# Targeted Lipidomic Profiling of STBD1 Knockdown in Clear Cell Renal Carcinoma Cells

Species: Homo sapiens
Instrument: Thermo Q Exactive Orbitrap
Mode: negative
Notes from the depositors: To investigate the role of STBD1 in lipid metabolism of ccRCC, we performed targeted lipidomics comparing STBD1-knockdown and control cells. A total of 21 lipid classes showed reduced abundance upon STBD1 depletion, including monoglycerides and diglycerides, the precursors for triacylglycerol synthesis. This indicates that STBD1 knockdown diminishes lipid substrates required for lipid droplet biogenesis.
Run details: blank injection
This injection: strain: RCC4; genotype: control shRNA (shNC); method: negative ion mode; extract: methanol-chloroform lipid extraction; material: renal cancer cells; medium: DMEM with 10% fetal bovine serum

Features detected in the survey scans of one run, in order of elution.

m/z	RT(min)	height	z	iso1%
265.1482	18.37	1.1e5	-	-
421.2270	18.37	4.7e4	-	-
220.1466	18.37	2.2e4	-	-
630.7921	18.37	1.5e4	-	-
491.1154	18.37	1.2e4	-	-
206.1183	18.37	1.0e4	-	-
290.8560	18.40	2.7e4	-	-
272.2314	18.40	1.7e4	-	-
311.1876	18.40	9.9e3	-	-
414.8049	18.42	3.4e4	-	-
218.8737	18.42	2.1e4	-	-
358.8433	18.42	1.8e4	-	-
222.1578	18.42	1.3e4	-	-
275.1138	18.42	1.3e4	-	-
239.0923	18.42	1.2e4	-	-
1165.9868	18.42	1.1e4	-	-
633.4874	18.42	1.1e4	-	-
341.1971	18.42	9.9e3	-	-
324.7629	18.42	9.8e3	-	-
367.2448	18.45	1.4e4	-	-
497.7856	18.45	1.1e4	-	-
284.1949	18.45	1.1e4	-	-
489.2781	18.45	1.0e4	-	-
299.1501	18.45	1.0e4	-	-
471.6930	18.45	9.6e3	-	-
499.3644	18.48	2.1e4	-	-
255.9220	18.48	2.0e4	-	-
297.8172	18.48	1.6e4	-	-
422.2303	18.48	1.4e4	-	-
411.7375	18.48	1.3e4	-	-
469.6960	18.48	1.1e4	-	-
280.8269	18.51	3.2e4	-	-
209.8495	18.51	1.4e4	-	-
460.7379	18.51	1.3e4	-	-
444.6744	18.51	1.3e4	-	-
483.8243	18.51	1.1e4	-	-
354.8492	18.54	4.3e4	-	-
404.7761	18.54	2.1e4	-	-
241.1081	18.54	1.7e4	-	-
402.7793	18.54	1.6e4	-	-
344.8856	18.56	4.5e4	-	-
351.1348	18.56	2.7e4	-	-
333.1357	18.56	2.2e4	-	-
462.7349	18.56	2.1e4	-	-
502.6331	18.56	1.5e4	-	-
454.7032	18.56	1.4e4	-	-
347.8493	18.56	1.3e4	-	-
350.1258	18.56	1.3e4	-	-
221.0817	18.56	1.1e4	-	-
362.1671	18.56	1.1e4	-	-
281.2491	18.56	1.0e4	-	-
270.7981	18.59	4.7e4	-	-
266.8041	18.59	4.4e4	-	-
474.7606	18.59	2.4e4	-	-
339.2003	18.59	1.9e4	-	-
239.1652	18.59	1.4e4	-	-
656.6685	18.59	1.3e4	-	-
295.1822	18.59	1.2e4	-	-
211.0610	18.59	1.1e4	-	-
442.6771	18.59	1.0e4	-	-
346.8823	18.61	4.9e4	-	-
464.7318	18.61	2.1e4	-	-
328.7569	18.61	1.6e4	-	-
214.1446	18.61	1.6e4	-	-
313.2021	18.61	1.4e4	-	-
208.8447	18.61	1.3e4	-	-
645.7862	18.61	1.0e4	-	-
528.7250	18.61	9.9e3	-	-
207.1023	18.61	9.8e3	-	-
416.8020	18.64	2.2e4	-	-
220.1012	18.64	1.8e4	-	-
1565.9622	18.64	1.5e4	-	-
209.0817	18.64	1.3e4	-	-
221.9026	18.64	1.2e4	-	-
417.8335	18.64	1.1e4	-	-
658.6657	18.64	1.0e4	-	-
495.1091	18.67	4.7e4	-	-
272.7952	18.67	1.7e4	-	-
353.7787	18.67	1.6e4	-	-
243.1794	18.67	1.1e4	-	-
367.2449	18.67	9.6e3	-	-
268.8011	18.70	6.3e4	-	-
496.1029	18.70	5.9e4	-	-
532.7191	18.70	2.4e4	-	-
210.8420	18.70	1.7e4	-	-
295.8201	18.72	3.4e4	-	-
348.8793	18.72	1.8e4	-	-
371.8394	18.72	1.6e4	-	-
243.7551	18.72	1.5e4	-	-
281.2124	18.72	1.4e4	-	-
287.2230	18.72	1.3e4	-	-
531.7988	18.72	1.1e4	-	-
212.8391	18.72	1.0e4	-	-
1465.9694	18.75	1.8e4	-	-
457.3176	18.75	1.7e4	-	-
299.1866	18.75	1.5e4	-	-
380.2719	18.75	1.5e4	-	-
210.8483	18.75	1.4e4	-	-
323.1068	18.75	1.4e4	-	-
317.1608	18.75	1.3e4	-	-
363.8077	18.75	1.3e4	-	-
394.7473	18.75	1.2e4	-	-
210.0769	18.75	1.1e4	-	-
349.8462	18.75	9.6e3	-	-
493.1120	18.78	4.5e4	-	-
393.8939	18.78	1.3e4	-	-
538.0567	18.78	1.2e4	-	-
570.6204	18.78	9.9e3	-	-
276.8329	18.81	4.6e4	-	-
305.8490	18.81	2.1e4	-	-
522.6905	18.81	1.2e4	-	-
396.9610	18.81	1.1e4	-	-
228.9026	18.83	5.0e4	-	-
314.2422	18.83	1.5e4	-	-
341.1972	18.83	1.1e4	-	-
386.7157	18.83	1.0e4	-	-
1165.9883	18.83	9.6e3	-	-
214.7829	18.86	2.0e4	-	-
237.1084	18.86	1.6e4	-	-
225.0766	18.86	1.1e4	-	-
368.8897	18.86	1.1e4	-	-
559.7390	18.86	1.0e4	-	-
497.1061	18.89	2.1e4	-	-
239.7604	18.89	1.3e4	-	-
520.6934	18.89	1.2e4	-	-
429.7981	18.89	1.1e4	-	-
662.8302	18.89	9.7e3	-	-
213.0554	18.91	1.5e4	-	-
417.8333	18.91	1.2e4	-	-
351.7817	18.91	1.0e4	-	-
472.7636	18.94	3.8e4	-	-
299.2594	18.94	3.8e4	-	-
295.2281	18.94	2.6e4	-	-
206.9421	18.94	2.0e4	-	-
212.8492	18.94	2.0e4	-	-
590.6781	18.94	1.9e4	-	-
326.7599	18.94	1.8e4	-	-
608.1933	18.94	1.3e4	-	-
297.1711	18.94	1.2e4	-	-
254.0014	18.94	1.1e4	-	-
219.8624	18.94	1.0e4	-	-
201.8017	18.97	3.4e4	-	-
329.1527	18.97	1.3e4	-	-
561.8402	18.97	1.3e4	-	-
334.7920	18.97	1.1e4	-	-
281.2124	19.00	1.2e4	-	-
373.8364	19.02	1.5e4	-	-
342.2372	19.02	1.3e4	-	-
289.8906	19.02	1.3e4	-	-
217.1443	19.02	9.6e3	-	-
600.7068	19.05	2.1e4	-	-
752.7448	19.05	1.6e4	-	-
537.1564	19.05	1.4e4	-	-
436.8595	19.05	1.0e4	-	-
284.1950	19.08	1.0e4	-	-
275.1138	19.08	9.7e3	-	-
412.8081	19.10	2.8e4	-	-
293.8233	19.10	2.6e4	-	-
241.1445	19.10	2.5e4	-	-
303.8520	19.10	2.3e4	-	-
211.0973	19.10	2.3e4	-	-
610.7357	19.10	2.2e4	-	-
325.1846	19.10	1.7e4	-	-
317.9657	19.10	1.4e4	-	-
452.7061	19.10	1.3e4	-	-
347.8493	19.10	1.2e4	-	-
348.8144	19.13	1.4e4	-	-
557.7411	19.13	1.2e4	-	-
249.7891	19.13	1.1e4	-	-
319.8176	19.13	9.7e3	-	-
336.7887	19.16	1.5e4	-	-
279.1637	19.16	1.5e4	-	-
444.6742	19.18	1.2e4	-	-
380.2719	19.18	1.1e4	-	-
521.9132	19.18	1.0e4	-	-
245.8930	19.18	1.0e4	-	-
742.7169	19.18	9.9e3	-	-
285.1709	19.21	1.1e4	-	-
830.7610	19.21	1.0e4	-	-
328.1688	19.24	1.9e4	-	-
271.1554	19.24	1.3e4	-	-
1265.9817	19.27	2.7e4	-	-
427.8622	19.27	1.6e4	-	-
734.6843	19.27	1.5e4	-	-
250.1448	19.27	1.3e4	-	-
218.9309	19.27	1.1e4	-	-
576.7827	19.27	1.1e4	-	-
528.7248	19.27	1.0e4	-	-
598.7097	19.30	2.5e4	-	-
410.8682	19.30	1.7e4	-	-
516.8267	19.30	1.5e4	-	-
516.1896	19.30	1.4e4	-	-
711.7760	19.30	1.1e4	-	-
359.8757	19.30	1.1e4	-	-
470.7665	19.32	2.3e4	-	-
227.0923	19.32	1.8e4	-	-
329.2336	19.32	1.4e4	-	-
489.7539	19.32	1.4e4	-	-
498.1002	19.32	1.1e4	-	-
384.8972	19.32	1.1e4	-	-
